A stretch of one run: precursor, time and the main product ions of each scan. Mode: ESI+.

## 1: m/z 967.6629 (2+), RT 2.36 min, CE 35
#Peak m/z,RA
155.099,82
161.116,126
173.458,999
173.468,260
175.096,109
177.111,532
221.137,254
229.650,85
243.149,90
326.216,81
341.340,131
353.217,89
385.368,103
959.145,100
959.647,98
967.659,638
1566.074,93
1610.115,102
1628.347,92
1650.283,84
1842.376,86
1869.489,104

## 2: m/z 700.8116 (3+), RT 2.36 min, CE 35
#Peak m/z,RA
173.461,350
177.111,999
199.125,240
216.918,203
221.138,674
229.651,204
243.150,293
283.175,175
294.767,200
304.422,180
313.309,356
341.775,289
363.790,197
380.316,211
397.243,284
507.637,216
517.877,211
683.527,751
686.735,202
802.896,216
976.166,246
1903.819,238

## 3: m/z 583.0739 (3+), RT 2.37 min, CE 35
#Peak m/z,RA
147.343,329
147.352,559
147.361,607
147.370,407
147.380,395
147.388,292
167.637,237
173.459,455
177.111,751
199.125,287
199.814,275
205.591,295
221.137,555
226.958,280
290.409,283
299.305,500
406.861,279
417.424,386
480.948,299
538.538,999
991.706,327
1669.113,329

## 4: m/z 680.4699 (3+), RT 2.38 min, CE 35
#Peak m/z,RA
173.460,999
177.111,388
178.115,95
189.197,70
199.124,76
221.137,265
243.151,125
244.056,79
266.264,82
287.626,66
380.899,80
699.019,81
731.310,90
784.485,89
1324.976,92
1466.619,105
1767.496,90
1857.847,84
1872.020,93
1919.308,106

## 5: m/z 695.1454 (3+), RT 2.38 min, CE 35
#Peak m/z,RA
173.458,409
175.096,184
177.111,999
178.115,197
199.124,237
221.137,580
229.651,147
243.150,155
251.663,158
265.164,143
283.174,188
309.190,167
341.342,137
342.343,158
385.365,162
397.241,191
679.409,698
843.024,145
903.127,231
924.640,169
925.144,146
969.170,141

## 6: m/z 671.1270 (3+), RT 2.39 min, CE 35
#Peak m/z,RA
173.460,999
175.096,120
177.111,908
199.124,204
221.137,422
229.650,113
251.663,82
265.163,106
283.174,91
309.190,104
313.310,175
341.776,110
353.215,106
357.335,178
665.783,109
671.128,84
723.442,75
844.084,87
887.601,99
932.125,77
1008.739,74
1552.319,73

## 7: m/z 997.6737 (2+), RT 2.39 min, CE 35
#Peak m/z,RA
159.100,97
161.117,90
173.463,751
177.111,720
199.124,140
221.138,277
273.677,120
309.190,103
313.309,188
349.360,89
353.777,86
357.335,194
367.323,91
397.243,87
491.987,93
568.479,86
989.156,172
989.658,206
997.676,999
1488.901,95
1537.031,106
1758.161,146

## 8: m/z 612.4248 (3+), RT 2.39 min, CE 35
#Peak m/z,RA
147.353,484
147.361,680
147.370,444
147.380,369
147.387,314
173.461,557
177.111,999
199.124,453
221.137,743
265.163,411
313.309,436
357.336,351
595.475,628
627.657,318
823.712,303
833.998,304
942.755,324
1114.809,324
1290.458,407
1429.408,334
1537.462,345
1614.080,387

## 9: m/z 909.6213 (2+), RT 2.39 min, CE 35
#Peak m/z,RA
169.045,53
173.460,999
175.410,52
177.112,84
179.287,59
182.171,55
189.023,53
191.306,55
198.730,57
204.852,58
216.895,53
319.245,61
335.780,57
380.039,74
385.425,61
734.328,76

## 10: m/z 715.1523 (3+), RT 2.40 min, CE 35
#Peak m/z,RA
159.077,61
170.856,65
173.460,999
177.111,369
177.895,70
221.137,297
243.150,67
251.623,70
256.164,68
285.887,80
309.188,130
313.309,75
315.247,74
371.199,67
988.277,92
1056.744,99
1130.806,86
1140.818,103
1649.953,85

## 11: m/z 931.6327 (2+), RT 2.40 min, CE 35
#Peak m/z,RA
154.410,181
173.464,350
177.112,351
275.970,200
296.379,191
370.698,215
467.385,234
503.762,216
572.860,238
636.315,236
923.125,225
931.631,999
1474.568,270
1755.023,245

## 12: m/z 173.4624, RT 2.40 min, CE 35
#Peak m/z,RA
70.065,999
72.882,696
90.964,610
99.036,656
128.070,905

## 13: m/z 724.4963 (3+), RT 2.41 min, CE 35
#Peak m/z,RA
173.460,999
177.111,579
179.698,76
188.174,73
190.698,79
193.100,75
199.124,130
208.522,70
213.841,82
221.138,276
265.164,108
309.189,91
311.265,77
334.864,83
376.260,77
558.915,94
923.629,118
924.122,86
968.163,166
1604.631,105
1974.273,115

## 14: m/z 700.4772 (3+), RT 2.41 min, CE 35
#Peak m/z,RA
173.445,123
173.455,378
173.467,376
177.111,999
199.124,359
221.137,757
243.151,161
251.664,191
265.163,213
283.174,188
309.189,163
313.309,308
341.776,212
353.216,229
363.789,204
397.243,155
683.532,209
828.513,140
865.591,135
916.558,160
932.134,137
1140.807,121

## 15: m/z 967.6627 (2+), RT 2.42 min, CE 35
#Peak m/z,RA
162.996,331
173.463,683
177.111,569
184.408,321
185.735,365
232.283,315
277.444,357
306.800,331
369.708,374
385.530,354
402.711,337
422.235,375
486.721,490
967.666,999
1249.427,436
1544.313,585

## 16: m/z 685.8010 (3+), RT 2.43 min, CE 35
#Peak m/z,RA
160.523,63
173.463,999
177.111,162
203.243,68
221.137,118
240.624,75
243.150,115
247.018,77
291.092,82
509.082,81
912.972,101
1207.366,91
1266.571,86
1479.937,95

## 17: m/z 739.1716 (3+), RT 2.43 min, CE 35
#Peak m/z,RA
169.728,124
173.455,314
173.465,999
177.111,481
178.606,127
209.078,154
221.138,351
242.217,162
243.150,220
355.793,177
411.644,144
448.549,179
524.828,169
534.692,157
739.178,223
767.477,191
935.705,160
1250.143,187
1355.264,174
1962.163,188

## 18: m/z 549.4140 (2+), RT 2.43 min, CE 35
#Peak m/z,RA
110.340,42
114.835,38
127.846,47
133.085,319
134.089,48
136.463,44
152.826,49
164.831,52
173.461,999
177.112,133
199.124,73
213.158,56
264.846,71
273.343,64
305.580,60
346.497,72
702.107,66
713.781,77

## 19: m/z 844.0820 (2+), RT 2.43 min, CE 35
#Peak m/z,RA
147.337,277
147.344,378
147.354,431
147.363,474
147.372,335
173.463,521
177.112,474
204.331,257
221.138,315
239.932,245
267.069,262
274.541,251
351.254,282
373.494,275
388.398,243
471.234,285
611.030,252
627.185,261
656.932,254
844.079,999
911.741,294
1335.047,271

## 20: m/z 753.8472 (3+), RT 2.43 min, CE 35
#Peak m/z,RA
158.283,79
173.462,999
177.111,516
199.124,230
202.432,73
221.138,311
248.475,83
263.239,80
279.755,79
309.189,107
341.295,81
468.330,93
494.173,101
748.507,150
864.033,128
968.157,132
968.454,85
1056.202,99
1163.147,85
1259.195,94
1649.698,124
1916.562,124

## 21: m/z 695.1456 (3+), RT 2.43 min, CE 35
#Peak m/z,RA
173.457,798
173.468,390
177.111,999
199.124,225
221.138,497
243.151,159
251.664,175
265.164,167
309.189,144
341.340,321
353.215,167
385.367,224
775.487,166
797.496,261
855.520,159
872.537,177
901.619,195
923.634,169
924.133,204
945.648,152
975.710,151
1444.122,146

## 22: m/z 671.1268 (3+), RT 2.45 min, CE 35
#Peak m/z,RA
173.455,373
173.464,999
177.111,134
211.090,90
243.199,72
381.400,84
389.725,74
483.522,88
562.208,83
1399.601,90

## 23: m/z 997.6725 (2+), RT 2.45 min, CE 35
#Peak m/z,RA
173.462,999
177.111,271
187.647,82
240.337,92
243.151,114
292.637,88
309.191,104
311.711,88
359.026,100
510.302,120
615.114,104
723.009,130
747.813,119
884.706,110
929.218,113
997.687,665
1232.016,116
1419.384,129
1484.453,141
1593.420,114
1920.387,115

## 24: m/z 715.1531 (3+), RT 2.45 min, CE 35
#Peak m/z,RA
173.458,669
173.467,227
175.096,106
177.111,999
199.125,257
221.137,635
229.651,100
243.151,284
265.164,249
273.676,109
283.173,179
309.189,171
313.309,211
341.776,115
353.215,145
357.336,157
397.243,152
872.533,102
997.672,95
1004.613,105
1140.815,130
1180.709,120

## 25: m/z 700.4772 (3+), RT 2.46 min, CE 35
#Peak m/z,RA
161.117,124
173.455,380
173.464,999
177.111,800
199.124,353
221.137,684
229.651,217
265.163,210
273.676,148
309.191,136
313.309,264
357.335,253
385.803,127
397.244,164
596.534,133
631.051,130
683.395,131
683.530,352
872.540,184
932.136,141
976.167,182
1916.736,180

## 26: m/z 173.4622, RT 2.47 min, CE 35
#Peak m/z,RA
53.010,892
53.012,816
93.074,923
121.977,999
130.926,889

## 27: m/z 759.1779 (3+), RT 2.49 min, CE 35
#Peak m/z,RA
173.459,999
177.111,258
183.748,67
256.320,78
299.207,72
341.778,135
343.863,81
357.387,73
377.084,85
416.452,82
690.521,87
708.197,84
1311.116,101
1587.038,95
1593.072,91
1595.517,95

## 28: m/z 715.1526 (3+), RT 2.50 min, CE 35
#Peak m/z,RA
162.989,92
163.858,82
169.597,99
173.457,999
173.467,419
175.895,86
177.111,546
199.763,101
221.138,172
227.466,115
265.163,109
309.190,138
353.215,123
364.430,103
411.582,122
511.048,110
711.173,108
715.154,157
957.202,133
1592.871,103

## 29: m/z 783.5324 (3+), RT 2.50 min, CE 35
#Peak m/z,RA
173.460,999
177.111,151
199.154,69
218.613,73
221.138,110
248.378,67
316.705,71
587.948,90
920.679,73
1018.128,81
1137.664,79
1178.333,85
1251.966,76

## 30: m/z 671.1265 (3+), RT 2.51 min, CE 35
#Peak m/z,RA
156.818,88
157.547,95
172.065,103
173.461,999
177.111,106
221.421,84
246.977,90
328.532,111
390.948,110
460.764,95
699.485,92
742.704,109
992.884,104
1335.363,124
1916.466,141
1916.744,135

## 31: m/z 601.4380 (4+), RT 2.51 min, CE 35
#Peak m/z,RA
156.854,271
173.459,735
177.111,999
184.148,263
193.075,262
197.821,334
221.138,576
284.892,312
313.788,349
852.366,387
1147.859,389
1261.746,326
1274.343,431
1578.594,350
1610.598,358

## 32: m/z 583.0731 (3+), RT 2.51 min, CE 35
#Peak m/z,RA
147.507,104
150.606,107
153.150,118
157.838,120
173.444,104
173.455,461
173.465,999
174.423,105
177.111,409
205.028,125
209.932,130
210.692,118
221.136,175
299.305,202
484.260,143
538.537,554
554.421,184
621.112,144
1164.750,159

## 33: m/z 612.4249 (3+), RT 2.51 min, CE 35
#Peak m/z,RA
147.575,69
163.386,71
173.462,999
177.111,238
198.423,77
199.125,98
221.138,99
248.156,85
249.117,95
254.031,81
320.167,90
356.118,97
363.881,95
503.628,87
595.476,215
608.296,104
735.383,91
1128.624,96
1214.565,108

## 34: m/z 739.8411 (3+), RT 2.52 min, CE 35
#Peak m/z,RA
173.459,892
174.629,453
177.111,568
178.264,424
204.542,465
245.882,455
313.668,492
322.410,527
445.249,614
485.296,594
522.339,590
598.566,638
723.436,760
808.869,711
1177.023,640
1434.007,999
1636.305,606

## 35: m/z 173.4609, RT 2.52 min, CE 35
#Peak m/z,RA
77.897,999
123.986,621
140.888,721
145.128,611

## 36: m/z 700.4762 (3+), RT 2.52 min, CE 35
#Peak m/z,RA
173.460,999
177.111,62
222.769,59
238.798,54
252.331,55
264.205,58
444.013,56
512.972,56
573.030,61
591.352,78
683.530,136
819.941,67

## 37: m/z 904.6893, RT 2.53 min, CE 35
#Peak m/z,RA
96.083,272
116.139,293
133.085,999
170.049,466
176.822,377
388.111,468
802.923,519

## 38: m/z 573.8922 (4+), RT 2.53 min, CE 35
#Peak m/z,RA
162.386,345
173.463,999
193.261,431
212.031,390
213.561,430
221.137,524
249.923,485
427.871,471
541.832,433
879.574,451
1024.607,600
1216.359,471
1430.454,474

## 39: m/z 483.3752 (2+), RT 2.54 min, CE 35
#Peak m/z,RA
133.085,999
147.296,217
147.331,232
147.342,235
147.351,496
147.361,515
147.370,423
147.379,346
159.076,318
160.173,273
162.154,225
173.460,555
177.111,381
221.138,527
283.174,575
284.177,405
309.012,285
340.207,555
421.302,580
450.901,278
466.137,291
579.935,334

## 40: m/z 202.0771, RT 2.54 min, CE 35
#Peak m/z,RA
62.882,25
77.943,27
84.265,34
97.425,32
106.670,29
111.823,27
132.712,27
173.464,38
202.077,999

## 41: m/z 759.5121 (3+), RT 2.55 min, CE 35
#Peak m/z,RA
171.861,415
173.462,999
177.111,519
189.167,507
274.654,480
306.837,466
397.662,538
476.132,510
494.974,534
963.930,564
971.883,547
1157.379,581
1225.757,668

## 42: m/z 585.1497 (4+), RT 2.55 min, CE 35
#Peak m/z,RA
156.097,97
167.957,107
173.459,999
173.861,95
177.111,153
207.536,121
371.227,177
492.451,116
960.787,150
995.424,122
1026.941,116

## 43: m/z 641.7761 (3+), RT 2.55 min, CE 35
#Peak m/z,RA
173.460,999
177.112,122
199.262,109
229.921,82
251.259,84
270.389,91
293.488,82
296.299,83
299.577,83
393.171,98
407.007,87
544.842,88
550.321,97
578.029,95
599.362,89
644.724,97
827.803,110
1169.173,97
1324.558,95
1374.035,91
1548.205,108
1760.094,97

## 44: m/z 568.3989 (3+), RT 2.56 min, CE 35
#Peak m/z,RA
142.820,206
147.341,250
147.349,485
147.358,554
147.367,394
147.376,371
147.383,260
149.095,246
169.363,248
173.462,615
177.111,999
221.137,629
285.288,329
288.353,290
435.215,306
521.443,372
551.449,672
655.254,366
677.885,332
849.027,340
871.703,346

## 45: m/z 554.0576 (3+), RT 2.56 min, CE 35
#Peak m/z,RA
146.852,92
173.458,999
173.467,169
177.112,284
179.964,91
181.227,93
202.645,110
218.866,96
221.071,95
221.138,183
227.614,115
229.154,141
237.130,133
258.685,118
265.163,121
312.250,133
355.068,160
371.101,355
460.982,133
536.459,145
584.293,141
943.575,130

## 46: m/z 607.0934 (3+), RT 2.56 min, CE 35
#Peak m/z,RA
147.999,93
173.455,266
173.464,999
174.184,98
177.111,281
196.187,115
212.812,109
221.137,253
243.151,135
315.573,137
392.930,126
439.763,118
591.355,215
592.844,154
613.944,130
794.137,136
826.982,132
1168.859,150
1649.570,168

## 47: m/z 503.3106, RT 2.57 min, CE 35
#Peak m/z,RA
73.028,858
89.059,686
133.086,999
157.194,614
173.027,608
350.290,590

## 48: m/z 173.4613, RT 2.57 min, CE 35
#Peak m/z,RA
71.295,355
82.314,350
87.366,361
102.391,388
107.171,365
114.518,306
125.462,355
150.873,400
158.871,340
173.459,999

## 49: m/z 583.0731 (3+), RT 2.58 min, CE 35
#Peak m/z,RA
147.334,274
147.343,414
147.351,328
147.360,469
147.368,402
147.377,374
147.482,284
166.784,277
173.459,647
176.962,289
246.592,273
265.164,393
282.278,698
282.296,357
308.230,270
538.537,999
649.323,323
919.826,359
1098.476,343
1221.106,304
1303.614,292
1651.202,380

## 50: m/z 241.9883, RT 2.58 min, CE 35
#Peak m/z,RA
178.027,999
184.866,832
185.996,807

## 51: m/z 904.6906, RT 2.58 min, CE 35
#Peak m/z,RA
98.025,187
111.102,247
118.138,239
133.085,999
135.065,259
321.897,434
400.092,441
446.103,440
554.604,502
588.585,450
672.804,458
779.396,438
888.669,850

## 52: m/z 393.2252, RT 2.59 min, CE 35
#Peak m/z,RA
67.054,204
81.070,255
96.858,164
120.080,206
375.214,224
393.224,999

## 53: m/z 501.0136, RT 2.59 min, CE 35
#Peak m/z,RA
70.065,382
75.037,385
86.096,999
104.098,370
114.870,445
116.052,602
117.090,433
125.000,343
155.900,439
155.907,381
175.132,436
241.994,379
377.723,371
483.346,413

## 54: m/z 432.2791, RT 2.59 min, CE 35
#Peak m/z,RA
198.085,593
288.699,429
317.281,427
405.811,401
417.272,999

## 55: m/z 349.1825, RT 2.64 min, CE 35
#Peak m/z,RA
70.065,400
77.054,275
93.069,341
195.968,260
209.955,265
219.175,329
220.176,999

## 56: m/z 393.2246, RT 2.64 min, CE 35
#Peak m/z,RA
63.900,313
89.059,999
133.085,566
189.895,359
200.073,331
219.173,395
220.176,624
230.077,405
347.681,338
375.214,383

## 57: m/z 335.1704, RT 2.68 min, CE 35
#Peak m/z,RA
88.112,627
95.085,999
202.873,804
335.167,875

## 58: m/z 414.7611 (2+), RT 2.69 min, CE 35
#Peak m/z,RA
89.059,806
89.062,124
93.582,123
94.638,166
96.410,126
96.455,158
106.593,160
131.606,183
133.085,464
134.858,190
145.263,192
151.313,184
173.463,999
219.071,304
271.153,411
308.451,238
313.939,261
338.920,240
552.823,237
668.035,263

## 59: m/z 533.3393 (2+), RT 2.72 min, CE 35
#Peak m/z,RA
102.067,82
124.080,60
131.070,55
133.085,999
134.089,50
155.098,64
173.460,209
175.095,72
177.111,450
199.124,133
221.137,353
243.151,86
265.163,75
283.174,72
353.216,73
516.314,60
635.383,56
696.436,54
767.462,77
784.486,86
828.512,82
872.539,62

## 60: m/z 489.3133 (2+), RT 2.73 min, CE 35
#Peak m/z,RA
102.067,75
131.070,56
133.085,999
134.089,68
146.093,61
155.098,46
173.462,383
177.111,429
199.125,200
221.137,199
243.150,102
265.164,65
283.174,74
472.286,81
547.332,54
635.383,97
698.896,46
723.431,47
740.461,80
767.460,63
784.490,55
828.516,51

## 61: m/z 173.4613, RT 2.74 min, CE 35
#Peak m/z,RA
70.019,592
73.067,520
76.073,557
86.060,999
87.069,541
97.917,655

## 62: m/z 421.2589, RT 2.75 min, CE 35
#Peak m/z,RA
73.014,266
78.025,320
89.059,999
133.085,469
138.917,272
178.964,291
182.142,273
223.000,287
270.224,283
300.003,280
363.777,316
399.006,303

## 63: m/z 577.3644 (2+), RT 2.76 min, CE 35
#Peak m/z,RA
117.090,83
133.085,999
134.089,94
155.098,49
173.462,68
177.111,395
178.115,62
199.124,103
199.626,91
221.137,263
221.639,156
239.148,41
243.652,67
283.173,47
353.216,83
569.354,56
785.490,43
856.524,46
873.540,86
900.542,46
961.590,68
1005.617,46

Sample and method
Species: Homo sapiens
Instrument: Obitrap ID-X Tribrid
Clinical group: deceased body donor
Material: tibial bone
Time: 2-10 days (fresh, pre-placement)
Method: HILIC, positive ESI, metabolomics
Decomposition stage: Fresh
Project: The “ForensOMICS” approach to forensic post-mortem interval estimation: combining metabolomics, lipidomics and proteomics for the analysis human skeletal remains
